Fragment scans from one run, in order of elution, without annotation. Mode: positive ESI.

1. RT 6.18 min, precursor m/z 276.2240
263.181, 20
259.240, 21
251.180, 12
237.160, 13
223.151, 10
201.047, 100
157.098, 9
119.085, 11
108.084, 29
94.066, 16

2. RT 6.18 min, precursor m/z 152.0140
129.070, 82
115.056, 100

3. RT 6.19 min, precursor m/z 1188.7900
1130.687, 18
1129.677, 28
1073.586, 22
989.563, 33
986.574, 13
985.568, 34
804.442, 29
803.440, 92
801.424, 32
637.392, 34
577.372, 13
576.304, 19
575.304, 100
573.285, 35

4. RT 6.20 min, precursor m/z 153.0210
151.056, 44
142.078, 35
141.071, 52
129.070, 62
115.055, 100
114.045, 25

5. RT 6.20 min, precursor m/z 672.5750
672.920, 1
672.792, 2
672.650, 1
672.572, 100

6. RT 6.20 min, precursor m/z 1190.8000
1130.697, 12
1129.680, 21
990.555, 11
989.566, 26
985.566, 24
804.427, 25
803.436, 85
637.395, 18
576.303, 20
575.303, 100

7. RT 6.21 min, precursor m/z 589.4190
589.627, 1
589.498, 8
589.428, 100
588.495, 16

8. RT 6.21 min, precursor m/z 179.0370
168.093, 42
167.085, 64
166.077, 97
165.071, 100
155.086, 37
153.069, 23
141.984, 14
141.069, 9
139.988, 49
139.054, 11
116.971, 8
100.957, 20
98.962, 81

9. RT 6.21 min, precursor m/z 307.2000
270.279, 100
251.180, 3
239.179, 2
237.163, 3
227.178, 2
211.150, 2
197.130, 2
183.116, 4

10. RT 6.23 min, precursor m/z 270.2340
199.146, 96
185.131, 100

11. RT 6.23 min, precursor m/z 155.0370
153.070, 100
152.061, 5
143.082, 11
142.078, 75
141.071, 29
129.070, 21
128.068, 8
128.060, 22
116.058, 6
115.056, 33

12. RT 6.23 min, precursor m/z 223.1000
210.136, 18
209.130, 20
208.123, 54
207.119, 40
196.117, 18
195.116, 100
194.107, 37
193.102, 43
183.118, 50
182.106, 20
181.102, 78
179.088, 21
169.100, 28
167.086, 23

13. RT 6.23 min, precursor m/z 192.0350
190.081, 3
181.099, 13
180.093, 48
179.086, 31
178.078, 26
169.064, 6
167.084, 16
166.078, 6
165.070, 38
153.070, 11
152.057, 11
151.054, 100
150.047, 5

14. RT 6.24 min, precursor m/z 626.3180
612.411, 4
597.327, 4
588.497, 100
588.308, 4
585.304, 4
429.185, 4
415.251, 6
321.077, 6
281.000, 5
279.000, 4
177.109, 7
133.086, 7
109.103, 6
81.069, 4

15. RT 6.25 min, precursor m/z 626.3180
626.312, 3
610.410, 3
596.353, 4
588.493, 100
585.365, 7
569.330, 5
565.323, 3
415.255, 7
370.060, 3
344.254, 6
151.042, 6
133.086, 6
109.101, 5
89.059, 5

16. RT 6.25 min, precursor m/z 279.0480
249.167, 13
201.047, 100
183.114, 9

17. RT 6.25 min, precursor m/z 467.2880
451.280, 85
450.317, 48
448.295, 77
429.296, 76
425.308, 71
424.285, 71
423.245, 63
420.300, 73
337.275, 100
317.136, 45

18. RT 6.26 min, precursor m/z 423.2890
407.294, 72
405.315, 76
392.307, 21
391.299, 100
351.274, 21
301.178, 21
298.191, 30
297.185, 32
283.166, 21
273.188, 19
267.172, 27
211.150, 19
183.116, 20
97.067, 26

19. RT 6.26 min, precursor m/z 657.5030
657.507, 100
639.389, 1
638.387, 1
627.424, 1
625.358, 1
617.376, 1
615.390, 1
615.351, 1
375.308, 1
263.059, 1
250.066, 4
249.167, 1
234.078, 2
133.087, 1

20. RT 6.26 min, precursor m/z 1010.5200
992.447, 2
897.401, 5
896.391, 8
636.167, 14
635.155, 30
634.152, 100
618.156, 3
617.145, 5
616.140, 18
603.126, 5
602.125, 21
522.092, 6
521.087, 8
520.084, 40

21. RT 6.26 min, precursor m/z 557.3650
539.519, 18
538.522, 33
538.356, 16
528.364, 14
521.511, 12
519.306, 29
517.327, 13
515.311, 17
285.299, 21
284.294, 58
284.282, 21
267.282, 13
266.283, 100
162.054, 13

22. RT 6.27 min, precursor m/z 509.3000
492.317, 25
491.314, 70
479.315, 8
478.294, 10
478.254, 7
477.299, 17
477.269, 7
476.311, 6
469.344, 9
469.319, 8
468.320, 18
467.307, 100
450.306, 7
449.299, 18

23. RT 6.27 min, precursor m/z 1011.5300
897.401, 7
896.399, 10
637.173, 10
636.166, 40
635.157, 32
634.152, 100
618.155, 10
617.143, 9
616.142, 25
602.124, 17
523.106, 6
522.098, 18
521.085, 15
520.086, 48

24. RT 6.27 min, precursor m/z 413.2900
395.291, 46
377.284, 40
372.251, 58
371.253, 100
333.191, 64
326.968, 23
273.060, 27
261.042, 25
259.047, 23
247.028, 37
245.029, 31
167.028, 31
165.091, 33
95.084, 28

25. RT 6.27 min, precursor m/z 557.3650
557.367, 100
538.520, 5
519.310, 10
517.305, 7
515.336, 8
503.304, 11
497.360, 9
496.338, 6
411.383, 5
284.294, 12
266.281, 21
222.110, 7
89.061, 5
81.067, 5

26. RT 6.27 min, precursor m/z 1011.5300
897.410, 5
896.396, 6
637.170, 18
636.167, 74
635.159, 38
634.153, 100
620.178, 7
618.158, 18
617.148, 7
616.141, 26
523.104, 6
522.098, 29
521.081, 14
520.084, 65

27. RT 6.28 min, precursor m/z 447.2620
430.300, 7
409.309, 100
407.294, 22
403.280, 8
391.301, 7
391.241, 7
379.226, 8
365.208, 11
341.024, 7
325.178, 29
324.186, 8
323.185, 10
243.136, 18
229.117, 7

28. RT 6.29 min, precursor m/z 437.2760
421.308, 42
420.345, 68
420.300, 28
419.293, 100
407.290, 30
405.280, 77
391.300, 23
381.277, 27
377.278, 24
295.167, 64
281.152, 46
263.144, 44
235.150, 29
225.124, 27

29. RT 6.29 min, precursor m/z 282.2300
265.255, 37
265.157, 59
255.171, 40
253.160, 42
247.240, 43
247.149, 25
241.121, 25
239.179, 33
237.159, 27
235.147, 28
227.107, 81
199.148, 47
195.118, 26
175.074, 100

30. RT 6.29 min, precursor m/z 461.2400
444.361, 10
443.352, 62
443.314, 12
442.343, 80
442.308, 70
432.337, 24
418.313, 100
405.253, 8
404.244, 33
403.244, 11
363.309, 17
353.213, 8
276.171, 8
241.142, 9

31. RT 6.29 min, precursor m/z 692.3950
692.393, 39
690.590, 13
690.568, 22
677.562, 17
677.461, 20
676.580, 11
676.414, 32
616.321, 11
495.275, 13
482.317, 11
439.306, 12
401.207, 16
185.077, 34
184.073, 100

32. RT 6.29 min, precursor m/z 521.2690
506.380, 9
505.386, 17
483.308, 100
482.337, 15
482.298, 29
481.361, 7
481.331, 22
481.293, 85
480.313, 7
479.373, 10
479.314, 17
461.346, 7
283.176, 8
281.048, 7

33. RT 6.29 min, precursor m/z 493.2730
478.365, 25
462.340, 5
460.357, 100
453.298, 4
452.314, 6
451.327, 11
451.299, 8
451.276, 4
443.359, 8
417.349, 6
402.303, 6
283.175, 8
133.088, 8
89.060, 5

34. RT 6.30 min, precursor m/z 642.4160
626.390, 19
623.359, 16
613.408, 24
611.412, 22
611.382, 15
610.373, 19
459.277, 16
443.320, 18
338.250, 16
250.071, 25
249.098, 43
248.092, 100
163.018, 17
133.098, 30

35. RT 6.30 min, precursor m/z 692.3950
692.394, 59
690.571, 35
676.394, 23
674.400, 15
673.380, 19
659.429, 14
653.362, 18
581.332, 18
555.330, 14
341.156, 25
313.204, 14
283.164, 13
206.123, 13
184.074, 100

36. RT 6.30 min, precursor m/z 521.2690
505.373, 14
483.308, 100
482.335, 5
482.305, 9
481.326, 31
481.289, 36
481.219, 4
480.373, 7
479.369, 6
479.313, 21
479.266, 5
463.339, 6
463.300, 5
341.245, 4

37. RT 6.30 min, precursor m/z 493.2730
478.367, 30
462.313, 6
461.350, 8
461.313, 10
460.356, 100
452.321, 9
451.320, 17
443.348, 5
436.282, 10
433.262, 6
283.178, 14
283.165, 6
133.085, 20
89.061, 9

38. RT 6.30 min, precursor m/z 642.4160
626.378, 29
612.410, 27
611.402, 52
610.390, 31
609.398, 35
600.384, 28
593.405, 63
415.239, 31
385.247, 91
384.207, 40
300.113, 54
250.069, 32
248.091, 100
89.062, 56

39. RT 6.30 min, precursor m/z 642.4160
626.430, 33
612.401, 27
611.399, 87
599.365, 35
593.398, 44
593.374, 30
583.355, 27
551.470, 35
447.313, 37
437.296, 29
409.308, 35
385.250, 65
250.071, 39
248.092, 100

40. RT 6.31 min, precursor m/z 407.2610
391.299, 82
390.287, 33
389.284, 97
284.173, 37
283.168, 100
282.160, 30
281.153, 56
267.174, 28
265.159, 39
257.153, 38
243.138, 45
239.142, 53
229.160, 26
189.088, 29

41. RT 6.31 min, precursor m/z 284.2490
269.190, 93
267.169, 63
265.154, 64
241.193, 100
237.162, 67
227.139, 67
225.161, 66
199.150, 65
189.091, 78
173.097, 85
161.095, 52
157.098, 77
145.100, 82
119.086, 60

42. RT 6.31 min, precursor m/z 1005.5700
595.166, 8
594.159, 20
577.155, 6
576.150, 19
566.163, 5
548.154, 5
423.072, 4
378.320, 10
377.317, 39
376.313, 100
296.251, 8
251.178, 4
250.172, 13
226.173, 9

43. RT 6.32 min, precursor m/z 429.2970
412.318, 12
411.328, 40
411.309, 12
410.316, 16
391.298, 26
219.137, 22
205.123, 16
199.147, 10
191.106, 16
167.097, 11
165.092, 100
149.132, 12
146.103, 13
145.103, 15

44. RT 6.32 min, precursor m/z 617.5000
600.512, 16
600.377, 15
599.502, 15
556.357, 11
411.324, 100
381.314, 26
363.310, 18
318.292, 13
269.182, 16
245.242, 11
177.091, 14
147.119, 15
97.102, 12
81.071, 12

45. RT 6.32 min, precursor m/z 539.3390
539.337, 96
521.353, 34
497.323, 55
479.354, 20
475.319, 21
446.314, 23
445.303, 21
355.233, 20
327.203, 51
265.268, 33
264.267, 100
177.107, 22
133.085, 38
89.059, 33

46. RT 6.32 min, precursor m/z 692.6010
692.596, 100
677.421, 1
676.405, 1
675.356, 1
674.560, 1
674.451, 1
674.347, 1
606.377, 1
579.372, 1
429.184, 1
363.308, 1
280.261, 1
267.162, 1
229.196, 1

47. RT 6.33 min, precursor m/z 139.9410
128.068, 9
128.058, 39
127.052, 8
126.953, 8
116.062, 12
115.091, 6
115.062, 39
115.054, 72
100.962, 23
99.961, 6
99.012, 16
98.983, 100
98.967, 19
98.958, 13

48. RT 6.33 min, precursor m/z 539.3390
539.342, 39
522.526, 68
521.378, 39
497.312, 30
478.336, 20
355.237, 59
327.202, 51
284.294, 37
266.282, 100
265.277, 18
264.268, 43
177.113, 17
133.085, 32
89.060, 61

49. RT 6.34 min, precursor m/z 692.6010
692.597, 100
690.572, 2
675.366, 1
662.412, 1
661.482, 1
661.395, 1
660.351, 2
644.232, 2
534.297, 2
439.296, 1
265.150, 2
252.158, 2
184.072, 1
151.043, 2

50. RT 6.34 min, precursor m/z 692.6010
692.593, 100
628.312, 3
627.331, 4
627.304, 3
553.364, 3
517.353, 3
475.657, 4
473.282, 3
382.130, 3
309.062, 7
297.218, 3
283.266, 6
266.095, 3
93.071, 3

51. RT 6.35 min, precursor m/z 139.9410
129.064, 9
128.062, 66
127.056, 3
116.981, 4
116.067, 10
115.054, 100
114.050, 5
113.967, 7
100.959, 20
98.986, 25
98.980, 9
98.962, 29

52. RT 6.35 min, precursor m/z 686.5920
686.587, 100
668.570, 1
476.324, 1
475.320, 2
234.084, 1
234.068, 1

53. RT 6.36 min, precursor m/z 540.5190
524.529, 5
523.527, 25
522.525, 70
504.519, 3
303.308, 3
302.304, 11
285.298, 9
284.295, 51
267.289, 19
266.284, 100
256.267, 5
109.100, 2

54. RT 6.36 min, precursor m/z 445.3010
427.320, 32
410.314, 35
409.311, 100
391.301, 12
381.313, 17
353.286, 11
339.247, 12
285.188, 43
283.170, 15
267.176, 20
257.191, 19
239.173, 9
189.092, 18
133.101, 11

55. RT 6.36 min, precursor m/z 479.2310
464.373, 39
461.352, 50
461.301, 33
447.289, 53
441.314, 28
437.300, 40
381.278, 32
323.177, 36
283.176, 33
251.180, 43
209.142, 34
167.039, 40
139.013, 26
133.085, 100

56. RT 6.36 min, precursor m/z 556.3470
556.344, 44
539.508, 14
539.370, 15
538.525, 20
527.333, 55
515.330, 14
514.320, 19
421.280, 10
337.274, 11
318.298, 17
301.280, 11
300.288, 100
282.281, 88
264.268, 16

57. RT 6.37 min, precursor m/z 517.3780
479.314, 100
479.294, 49
477.307, 23
477.285, 27
373.330, 22
372.326, 73
359.316, 36
358.313, 59
264.265, 38
262.257, 23
242.164, 28
241.156, 73
206.081, 17
182.119, 30

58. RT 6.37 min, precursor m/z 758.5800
284.269, 2
283.261, 14
185.075, 5
184.073, 100
124.999, 5
86.095, 5

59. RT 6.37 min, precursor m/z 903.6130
885.431, 10
675.780, 11
627.456, 14
512.409, 16
508.088, 19
501.395, 10
478.349, 14
464.277, 25
463.283, 100
449.303, 14
443.309, 11
417.278, 16
377.321, 18
107.084, 11

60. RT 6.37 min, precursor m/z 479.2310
447.290, 69
441.333, 55
439.325, 34
438.336, 32
437.306, 45
437.286, 37
420.290, 29
404.353, 57
398.242, 35
376.322, 32
328.168, 41
283.177, 100
252.184, 49
133.089, 46

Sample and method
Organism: Lecanicillium psalliotae
Instrument: Xevo TQ MS
Strain: H35
Medium: brown rice
Project: L psaliote H35 pure compared on three substrates
Repository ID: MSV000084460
